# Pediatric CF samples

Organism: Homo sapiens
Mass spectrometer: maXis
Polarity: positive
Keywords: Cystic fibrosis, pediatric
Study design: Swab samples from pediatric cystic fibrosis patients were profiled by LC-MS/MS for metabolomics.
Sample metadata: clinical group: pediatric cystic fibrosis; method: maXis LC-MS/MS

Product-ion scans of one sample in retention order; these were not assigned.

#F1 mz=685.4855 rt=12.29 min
main peaks, 20-100% | 683.546 / 682.543 / 679.465 / 621.419 / 563.365 / 548.498 / 505.331 / 467.313 / 447.287 / 438.287 / 306.202 / 207.137 / 157.119 / 117.087

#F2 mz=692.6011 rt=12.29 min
main peaks, 20-100% | 283.264 / 256.233 / 255.229
other peaks, 0-20% | 690.540 / 689.617 / 689.559 / 676.565 / 560.508 / 407.313 / 393.211 / 363.247 / 297.275 / 284.263 / 199.134

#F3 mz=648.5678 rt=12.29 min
main peaks, 20-100% | 338.107 / 337.103
other peaks, 0-20% | 256.232 / 255.225 / 159.106 / 147.113

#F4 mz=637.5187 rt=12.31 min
main peaks, 20-100% | 637.524 / 635.498 / 337.103 / 327.225
other peaks, 0-20% | 485.396 / 353.275 / 353.239 / 329.206 / 326.200 / 325.192 / 305.238 / 284.262 / 283.261 / 136.125

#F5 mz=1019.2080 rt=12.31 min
main peaks, 20-100% | 1019.208 / 1017.232 / 1016.737 / 1016.217
other peaks, 0-20% | 795.540 / 737.496 / 563.372 / 309.225 / 302.203 / 233.173 / 215.145 / 175.126 / 157.118 / 115.072

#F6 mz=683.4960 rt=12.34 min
main peaks, 20-100% | 681.546 / 621.420 / 563.372 / 505.335 / 447.298 / 389.254 / 366.138 / 365.136 / 337.109 / 291.217 / 233.172 / 175.130 / 157.119 / 117.084

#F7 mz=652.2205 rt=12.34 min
main peaks, 20-100% | 338.105 / 337.103
other peaks, 0-20% | 650.483 / 649.478 / 587.517 / 586.515 / 255.226

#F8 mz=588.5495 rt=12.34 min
main peaks, 20-100% | 586.512 / 283.262
other peaks, 0-20% | 572.533 / 305.243 / 284.267 / 282.277 / 233.115 / 165.153 / 151.094

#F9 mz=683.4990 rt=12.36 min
main peaks, 20-100% | 679.460 / 621.421 / 563.378 / 505.332 / 389.255 / 367.138 / 366.137 / 365.134 / 291.215 / 233.171 / 186.120 / 175.129 / 157.117 / 117.087

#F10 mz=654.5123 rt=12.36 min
main peaks, 20-100% | 586.514 / 338.104 / 337.104
other peaks, 0-20% | 652.496 / 651.545 / 651.484 / 588.523 / 587.517 / 375.231 / 371.256 / 369.236 / 343.228 / 329.210 / 327.222

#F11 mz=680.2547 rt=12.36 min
main peaks, 20-100% | 366.139 / 365.135 / 337.103
other peaks, 0-20% | 611.498 / 563.379 / 505.326 / 447.294 / 389.248 / 338.106

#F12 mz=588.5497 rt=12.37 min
main peaks, 20-100% | 586.515 / 283.261
other peaks, 0-20% | 585.482 / 301.181 / 291.187 / 284.267

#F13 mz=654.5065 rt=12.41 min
main peaks, 20-100% | 586.515 / 338.105 / 337.103
other peaks, 0-20% | 652.551 / 652.493 / 587.515 / 373.235 / 371.257 / 369.239 / 345.233 / 343.229 / 339.106 / 317.174 / 309.273

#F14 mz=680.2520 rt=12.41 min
main peaks, 20-100% | 366.136 / 365.135 / 337.103
other peaks, 0-20% | 622.413 / 621.422 / 563.380 / 505.334 / 467.308 / 447.289 / 389.248 / 338.107 / 233.172 / 117.085 / 115.069

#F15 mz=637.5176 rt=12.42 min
main peaks, 20-100% | 637.521
other peaks, 0-20% | 635.503 / 353.242 / 333.279 / 328.226 / 327.228 / 327.187 / 326.198 / 325.196 / 307.267 / 305.237 / 265.268 / 182.164 / 89.053

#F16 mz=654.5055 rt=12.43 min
main peaks, 20-100% | 587.513 / 586.515 / 338.106 / 337.104
other peaks, 0-20% | 652.547 / 651.550 / 651.501 / 588.527 / 373.226 / 343.222 / 339.111 / 317.173 / 195.098 / 183.092

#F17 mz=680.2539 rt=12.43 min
main peaks, 20-100% | 366.137 / 365.133 / 337.102
other peaks, 0-20% | 621.416 / 563.371 / 505.335 / 447.291 / 338.106 / 327.221 / 117.087

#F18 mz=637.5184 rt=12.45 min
main peaks, 20-100% | 637.525 / 325.199
other peaks, 0-20% | 635.493 / 337.102 / 333.267 / 329.196 / 328.230 / 327.227 / 327.193 / 284.262 / 283.256 / 263.234 / 209.160 / 133.085

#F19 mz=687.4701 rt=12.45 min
main peaks, 20-100% | 687.473 / 685.491 / 679.456 / 621.417 / 563.373 / 505.331 / 496.323 / 467.303 / 447.289 / 438.290 / 389.252 / 233.173 / 186.119 / 175.130

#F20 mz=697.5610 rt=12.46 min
main peaks, 20-100% | 697.555 / 695.574 / 695.530 / 560.494 / 283.260
other peaks, 0-20% | 676.563 / 561.507 / 411.255 / 387.256 / 307.265 / 256.231 / 255.229 / 207.133 / 157.121

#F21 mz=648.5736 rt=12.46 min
main peaks, 20-100% | 337.103
other peaks, 0-20% | 338.109 / 283.267 / 255.230

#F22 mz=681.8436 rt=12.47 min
main peaks, 20-100% | 366.138 / 365.134 / 337.102
other peaks, 0-20% | 679.459 / 621.415 / 563.376 / 505.332 / 447.292 / 389.254 / 367.140 / 291.212 / 233.171 / 175.129 / 117.088

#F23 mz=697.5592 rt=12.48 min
main peaks, 20-100% | 697.556 / 695.578 / 560.496
other peaks, 0-20% | 695.514 / 695.464 / 677.569 / 561.514 / 411.251 / 387.255 / 387.205 / 383.208 / 309.217 / 283.264 / 255.230

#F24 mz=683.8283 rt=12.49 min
main peaks, 20-100% | 679.461 / 621.414 / 563.373 / 505.332 / 447.289 / 389.254 / 366.137 / 365.130 / 244.163 / 233.171 / 186.120 / 175.130 / 157.120 / 117.087

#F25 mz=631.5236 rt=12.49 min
main peaks, 20-100% | 631.526 / 629.510 / 345.235 / 321.238 / 319.188 / 283.258
other peaks, 0-20% | 561.492 / 560.503 / 346.242 / 323.256 / 319.221 / 284.266 / 247.236 / 123.112

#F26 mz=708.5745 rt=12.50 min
main peaks, 20-100% | 366.135 / 365.134
other peaks, 0-20% | 687.136 / 640.492 / 639.492 / 574.516 / 427.263 / 379.252 / 361.234 / 297.171 / 279.157 / 267.160

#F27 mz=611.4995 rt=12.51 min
main peaks, 20-100% | 611.497 / 609.502 / 327.227 / 309.274
other peaks, 0-20% | 547.450 / 331.223 / 329.247 / 329.200 / 310.284 / 303.191 / 265.261 / 245.226 / 139.110 / 110.100

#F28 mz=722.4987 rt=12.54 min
main peaks, 20-100% | 587.518 / 586.514
other peaks, 0-20% | 720.558 / 719.554 / 685.432 / 607.393 / 588.518 / 551.322 / 410.273 / 247.198

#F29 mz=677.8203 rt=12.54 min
main peaks, 20-100% | 664.456 / 663.452 / 607.390 / 366.138 / 365.134 / 337.104
other peaks, 0-20% | 608.393 / 551.325 / 338.108 / 233.173 / 175.132 / 117.087

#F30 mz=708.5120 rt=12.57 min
main peaks, 20-100% | 664.457 / 663.450 / 608.393 / 607.391 / 552.329 / 551.326 / 495.267 / 366.135 / 365.134
other peaks, 0-20% | 706.560 / 705.473 / 687.465 / 687.130 / 609.393

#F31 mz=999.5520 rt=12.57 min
main peaks, 20-100% | 337.103
other peaks, 0-20% | 686.440 / 685.433 / 338.105

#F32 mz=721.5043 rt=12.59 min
main peaks, 20-100% | 587.515 / 586.515
other peaks, 0-20% | 685.429 / 663.445 / 608.397 / 607.381 / 588.521 / 551.325 / 496.267 / 495.260 / 385.235 / 337.099 / 281.244 / 137.127

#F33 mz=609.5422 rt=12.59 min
main peaks, 20-100% | 327.222 / 311.286 / 284.265 / 282.275 / 265.251 / 264.264 / 263.235 / 247.240 / 245.226 / 179.176 / 177.161 / 153.115 / 127.077 / 95.082

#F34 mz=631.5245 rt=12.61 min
main peaks, 20-100% | 631.526 / 629.502 / 321.237 / 319.188
other peaks, 0-20% | 629.460 / 347.260 / 322.237 / 319.220 / 283.261 / 265.250 / 247.238 / 163.145 / 149.129 / 107.079

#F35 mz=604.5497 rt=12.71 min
main peaks, 20-100% | 365.142 / 295.203 / 256.232 / 255.228
other peaks, 0-20% | 346.271 / 297.282 / 284.266 / 263.238 / 261.145 / 245.224 / 161.132 / 150.026 / 136.118 / 123.121

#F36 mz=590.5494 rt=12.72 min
main peaks, 20-100% | 264.266
other peaks, 0-20% | 283.263 / 282.275 / 265.271 / 252.268

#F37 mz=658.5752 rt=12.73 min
main peaks, 20-100% | 655.542 / 317.167 / 311.293 / 309.279 / 265.251 / 248.243 / 247.241 / 163.146 / 149.126
other peaks, 0-20% | 331.258 / 318.167 / 307.261 / 266.254 / 109.096

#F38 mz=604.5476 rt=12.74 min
main peaks, 20-100% | 255.229
other peaks, 0-20% | 366.140 / 365.134 / 349.272 / 324.287 / 295.199 / 292.194 / 291.191 / 284.275 / 283.258 / 261.151 / 256.232 / 135.114 / 81.074

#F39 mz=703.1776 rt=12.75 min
main peaks, 20-100% | 701.528 / 638.520 / 637.513 / 365.135 / 233.170 / 175.130 / 117.087 / 115.073
other peaks, 0-20% | 505.330 / 467.305 / 409.271 / 307.263 / 251.185 / 157.118

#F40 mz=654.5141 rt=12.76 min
main peaks, 20-100% | 338.106 / 337.104 / 317.169
other peaks, 0-20% | 652.550 / 651.549 / 587.519 / 586.519 / 339.113 / 311.291 / 277.179 / 247.240 / 195.098 / 183.100 / 149.129

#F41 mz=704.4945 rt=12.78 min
main peaks, 20-100% | 638.514 / 637.512 / 365.135
other peaks, 0-20% | 701.538 / 679.456 / 563.369 / 505.336 / 447.288 / 409.270 / 387.233 / 366.138 / 267.170 / 233.170 / 117.088

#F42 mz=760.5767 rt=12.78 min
main peaks, 20-100% | 760.578 / 445.230 / 184.070
other peaks, 0-20% | 758.598 / 757.563 / 679.457 / 637.507 / 621.412 / 446.236 / 438.276 / 313.199 / 293.203 / 115.070 / 108.078

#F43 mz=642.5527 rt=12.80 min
main peaks, 20-100% | 640.530 / 639.528 / 638.509 / 325.196 / 311.292
other peaks, 0-20% | 334.281 / 328.238 / 327.230 / 312.295 / 297.278 / 247.233 / 232.982 / 149.124 / 115.053

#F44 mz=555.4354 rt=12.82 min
main peaks, 20-100% | 555.436 / 327.225 / 273.177
other peaks, 0-20% | 552.562 / 328.227 / 301.215 / 265.266 / 245.239 / 216.918 / 180.097 / 177.128 / 167.142 / 149.130 / 125.129

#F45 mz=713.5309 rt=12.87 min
main peaks, 20-100% | 713.537 / 711.574 / 711.523 / 694.576 / 401.227
other peaks, 0-20% | 581.450 / 574.536 / 471.380 / 431.284 / 429.253 / 366.138 / 327.229 / 233.028 / 159.111

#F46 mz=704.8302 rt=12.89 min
main peaks, 20-100% | 637.516 / 366.134 / 365.135 / 117.088
other peaks, 0-20% | 680.472 / 679.465 / 621.414 / 563.370 / 505.335 / 389.251 / 233.170 / 175.128 / 157.119 / 115.071

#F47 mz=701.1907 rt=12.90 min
main peaks, 20-100% | 680.461 / 621.415 / 505.333 / 447.284 / 389.246 / 367.268 / 302.204 / 291.215 / 233.172 / 186.124 / 185.114 / 175.130 / 157.117 / 117.088

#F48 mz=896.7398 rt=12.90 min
main peaks, 20-100% | 896.734 / 337.104 / 283.262 / 115.071
other peaks, 0-20% | 893.703 / 893.643 / 680.476 / 557.454 / 555.421 / 536.396 / 291.237 / 233.177 / 207.105 / 157.117

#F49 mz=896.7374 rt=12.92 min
main peaks, 20-100% | 896.734 / 893.641 / 284.259 / 283.263
other peaks, 0-20% | 894.662 / 691.432 / 555.433 / 505.332 / 337.105 / 177.106 / 175.147 / 165.089 / 157.118 / 115.072

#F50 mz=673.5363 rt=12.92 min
main peaks, 20-100% | 673.538 / 671.517 / 608.464 / 607.467 / 387.248 / 362.235 / 361.234 / 359.220 / 327.221 / 326.221 / 325.215
other peaks, 0-20% | 390.294 / 365.134 / 171.108

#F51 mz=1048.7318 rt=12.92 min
main peaks, 20-100% | 1048.735 / 1046.736 / 1046.242 / 1045.755 / 1045.257 / 175.130 / 117.086
other peaks, 0-20% | 389.277 / 360.747 / 309.240 / 274.198 / 244.170 / 233.172 / 215.141

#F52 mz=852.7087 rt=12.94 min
main peaks, 20-100% | 852.712 / 337.102 / 284.265 / 283.260
other peaks, 0-20% | 850.672 / 850.627 / 849.693 / 782.561 / 581.450 / 539.449 / 315.280 / 285.179 / 217.117 / 133.084

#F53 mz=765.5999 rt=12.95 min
main peaks, 20-100% | 765.594 / 763.585 / 283.258
other peaks, 0-20% | 763.646 / 763.518 / 762.601 / 701.517 / 631.525 / 453.295 / 380.254 / 309.280 / 249.258 / 184.075 / 147.115

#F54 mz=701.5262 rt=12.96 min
main peaks, 20-100% | 679.456 / 621.414 / 563.374 / 505.331 / 503.320 / 447.294 / 389.248 / 291.211 / 273.182 / 233.171 / 186.120 / 175.130 / 157.120 / 117.086

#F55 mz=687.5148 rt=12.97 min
main peaks, 20-100% | 687.522 / 403.243
other peaks, 0-20% | 685.525 / 685.432 / 621.414 / 619.525 / 404.248 / 404.205 / 365.139 / 345.198 / 327.236 / 309.279 / 297.278 / 107.069

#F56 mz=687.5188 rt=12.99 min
main peaks, 20-100% | 687.519 / 685.539 / 404.246 / 403.245
other peaks, 0-20% | 685.437 / 623.497 / 619.526 / 555.416 / 496.329 / 388.257 / 387.253 / 375.247 / 283.259 / 233.171

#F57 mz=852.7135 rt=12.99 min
main peaks, 20-100% | 283.262
other peaks, 0-20% | 852.716 / 850.690 / 849.687 / 783.575 / 782.566 / 723.479 / 581.450 / 539.443 / 415.344 / 284.267 / 167.110 / 135.110 / 133.083

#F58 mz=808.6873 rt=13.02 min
main peaks, 20-100% | 607.465 / 284.262 / 283.263
other peaks, 0-20% | 806.627 / 549.404 / 359.290 / 331.186 / 327.222 / 241.182 / 199.146 / 167.105 / 151.118 / 135.112 / 95.082

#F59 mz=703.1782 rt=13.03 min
main peaks, 20-100% | 679.460 / 621.417 / 563.370 / 505.332 / 447.293 / 389.250 / 365.135 / 291.214 / 233.173 / 186.120 / 175.130 / 157.118 / 117.086 / 115.070

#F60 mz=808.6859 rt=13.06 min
main peaks, 20-100% | 607.467 / 284.263 / 283.258
other peaks, 0-20% | 808.691 / 805.752 / 805.643 / 608.570 / 540.353 / 471.290 / 302.205 / 283.302 / 215.139 / 149.128 / 141.087

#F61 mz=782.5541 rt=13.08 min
main peaks, 20-100% | 782.557 / 780.574 / 737.503 / 679.456 / 621.406 / 563.372 / 467.313 / 447.293 / 233.172 / 186.119 / 175.129 / 157.124 / 117.089 / 115.072

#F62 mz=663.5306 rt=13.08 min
main peaks, 20-100% | 663.533 / 661.573 / 661.539 / 353.245 / 269.238
other peaks, 0-20% | 660.562 / 597.486 / 493.334 / 338.101 / 337.099 / 325.201 / 323.250 / 226.945 / 217.158

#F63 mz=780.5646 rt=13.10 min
main peaks, 20-100% | 778.595 / 679.461 / 621.416 / 563.373 / 525.341 / 505.340 / 447.302 / 427.294 / 291.217 / 233.170 / 186.120 / 175.130 / 157.119 / 117.087

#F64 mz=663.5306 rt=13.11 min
main peaks, 20-100% | 663.534 / 661.518 / 365.133 / 353.245 / 337.104
other peaks, 0-20% | 660.572 / 564.372 / 563.366 / 525.851 / 333.276 / 267.114 / 226.946 / 213.171 / 151.110

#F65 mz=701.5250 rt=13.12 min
main peaks, 20-100% | 679.461 / 621.415 / 563.375 / 505.335 / 447.291 / 409.266 / 389.254 / 291.212 / 233.173 / 215.143 / 186.121 / 175.131 / 157.119 / 117.086

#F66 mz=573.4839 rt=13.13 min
main peaks, 20-100% | 573.481 / 365.132 / 338.105 / 337.102 / 261.106
other peaks, 0-20% | 570.468 / 366.138 / 337.178 / 309.271 / 262.113 / 259.170 / 175.075 / 150.099 / 95.073

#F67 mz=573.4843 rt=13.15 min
main peaks, 20-100% | 573.483 / 365.135 / 337.102 / 261.108
other peaks, 0-20% | 366.140 / 338.101 / 333.271 / 309.274 / 303.834 / 264.265 / 260.116 / 247.236 / 165.096 / 163.155

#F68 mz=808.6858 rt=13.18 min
main peaks, 20-100% | 284.264 / 283.259 / 226.946 / 184.069
other peaks, 0-20% | 675.491 / 638.942 / 625.544 / 607.489 / 337.108 / 336.923 / 299.232 / 190.017 / 131.091 / 107.082

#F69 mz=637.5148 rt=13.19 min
main peaks, 20-100% | 637.515 / 338.104 / 337.105 / 326.197 / 325.197 / 226.947 / 158.960
other peaks, 0-20% | 635.504 / 365.133 / 327.227 / 253.234 / 227.951 / 133.080 / 119.082

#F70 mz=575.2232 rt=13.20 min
main peaks, 20-100% | 365.134 / 337.103 / 278.283 / 261.105
other peaks, 0-20% | 572.427 / 366.135 / 338.108 / 264.265 / 252.872 / 243.093 / 226.955 / 184.903 / 164.916 / 121.092

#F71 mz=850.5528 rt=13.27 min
main peaks, 20-100% | 783.574 / 782.563 / 723.491 / 599.497 / 184.071
other peaks, 0-20% | 848.684 / 807.998 / 784.588 / 724.482 / 600.511 / 226.944 / 177.160 / 177.108 / 146.976

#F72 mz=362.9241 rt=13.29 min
main peaks, 20-100% | 163.071 / 106.033 / 105.029
other peaks, 0-20% | 361.172 / 303.160 / 282.147 / 247.078 / 164.914 / 164.076 / 158.960 / 105.079 / 90.971

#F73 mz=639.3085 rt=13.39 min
main peaks, 20-100% | 337.101 / 325.197
other peaks, 0-20% | 434.179 / 365.129 / 340.842 / 338.100 / 337.064 / 336.927 / 326.197 / 304.852 / 244.059 / 177.111 / 146.086 / 124.077

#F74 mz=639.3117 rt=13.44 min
main peaks, 20-100% | 337.104 / 326.197 / 325.196
other peaks, 0-20% | 558.179 / 493.117 / 380.190 / 343.085 / 339.108 / 338.108 / 320.189 / 241.113 / 221.134 / 214.918 / 140.056

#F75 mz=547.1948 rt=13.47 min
main peaks, 20-100% | 338.107 / 337.101
other peaks, 0-20% | 234.080 / 233.077

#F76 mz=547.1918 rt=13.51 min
main peaks, 20-100% | 338.109 / 337.104
other peaks, 0-20% | 417.082 / 400.074 / 399.078 / 339.107 / 233.074

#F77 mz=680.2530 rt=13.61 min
main peaks, 20-100% | 365.133 / 337.102
other peaks, 0-20% | 366.135 / 338.106

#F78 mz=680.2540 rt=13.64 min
main peaks, 20-100% | 365.133 / 337.103
other peaks, 0-20% | 367.142 / 366.138 / 338.105

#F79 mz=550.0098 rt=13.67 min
main peaks, 20-100% | 338.104 / 337.102 / 233.080 / 133.966
other peaks, 0-20% | 526.693 / 453.950 / 361.876 / 345.829 / 251.075 / 250.952 / 149.055 / 131.967 / 115.954 / 105.032

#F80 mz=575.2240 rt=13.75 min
main peaks, 20-100% | 365.134 / 338.105 / 337.103 / 261.107
other peaks, 0-20% | 566.971 / 505.299 / 465.830 / 366.142 / 339.112 / 338.351 / 262.115 / 233.078 / 164.983 / 149.055

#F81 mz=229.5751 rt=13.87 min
main peaks, 20-100% | 149.057 / 105.029
other peaks, 0-20% | 215.020 / 205.128 / 199.879 / 197.999 / 195.083 / 178.996 / 150.064 / 132.973 / 113.968 / 100.073 / 93.066 / 77.033
